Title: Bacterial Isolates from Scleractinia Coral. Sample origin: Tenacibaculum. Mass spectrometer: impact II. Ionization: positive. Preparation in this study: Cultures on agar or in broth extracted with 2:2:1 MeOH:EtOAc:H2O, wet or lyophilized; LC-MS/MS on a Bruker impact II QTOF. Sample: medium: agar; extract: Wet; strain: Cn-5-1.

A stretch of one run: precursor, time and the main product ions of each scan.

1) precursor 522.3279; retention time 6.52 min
84.0806  17%; 105.0696  68%; 165.1020  5%; 204.1017  100%;
522.3279  56%

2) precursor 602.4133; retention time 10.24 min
84.0804  12%; 102.0909  22%; 165.1018  11%; 201.1230  100%;
234.1447  20%; 270.2428  15%; 369.2742  40%; 569.3903  8%;
602.4111  26%

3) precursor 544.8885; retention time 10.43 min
84.0806  11%; 102.0909  10%; 201.1233  56%; 296.2590  5%;
376.2593  100%; 395.2904  4%

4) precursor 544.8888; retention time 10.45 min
84.0803  8%; 102.0910  10%; 165.1019  5%; 201.1231  50%;
319.2345  8%; 376.2594  100%

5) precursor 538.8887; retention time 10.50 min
84.0808  8%; 102.0914  10%; 201.1236  52%; 319.2353  9%;
376.2599  100%

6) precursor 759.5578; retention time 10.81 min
84.0807  19%; 102.0914  11%; 119.1180  4%; 154.0866  5%;
165.1027  6%; 183.1132  8%; 201.1237  100%; 202.1267  9%;
219.1344  23%; 283.1293  4%; 319.2346  28%; 324.2906  5%;
401.2404  11%; 423.3228  13%; 441.3337  12%; 759.5609  84%

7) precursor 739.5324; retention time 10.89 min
84.0803  15%; 102.0910  10%; 165.1018  6%; 183.1125  9%;
201.1227  100%; 319.2336  17%; 401.2390  7%; 421.3051  6%;
423.3214  6%; 739.5304  34%

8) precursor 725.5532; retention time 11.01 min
84.0806  18%; 102.0912  10%; 154.0860  5%; 165.1023  8%;
168.1021  7%; 183.1128  12%; 185.1285  12%; 201.1235  100%;
202.1267  5%; 209.1902  8%; 223.2058  5%; 303.2393  27%;
319.2341  11%; 324.2897  6%; 385.2448  6%; 401.2401  8%;
423.3221  7%; 725.5536  41%

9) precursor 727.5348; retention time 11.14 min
84.0807  24%; 86.0965  5%; 102.0911  11%; 165.1019  9%;
168.1021  8%; 183.1128  16%; 185.1285  15%; 201.1233  100%;
223.2059  16%; 267.1339  4%; 303.2394  35%; 305.2189  9%;
324.2905  8%; 385.2454  4%; 401.2396  6%; 423.3223  13%;
725.5540  46%; 727.5337  54%

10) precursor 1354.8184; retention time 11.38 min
297.2422  30%; 434.2665  5%; 452.2768  100%; 903.5453  27%;
1354.8164  10%

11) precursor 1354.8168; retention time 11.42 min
297.2423  22%; 434.2671  6%; 452.2771  100%; 903.5460  26%;
1354.8171  9%

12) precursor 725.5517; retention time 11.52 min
84.0806  28%; 102.0915  10%; 109.1004  5%; 185.1280  33%;
201.1229  100%; 223.2056  23%; 303.2391  40%; 308.2946  23%;
324.2903  11%; 407.3269  20%; 423.3228  14%; 725.5523  83%
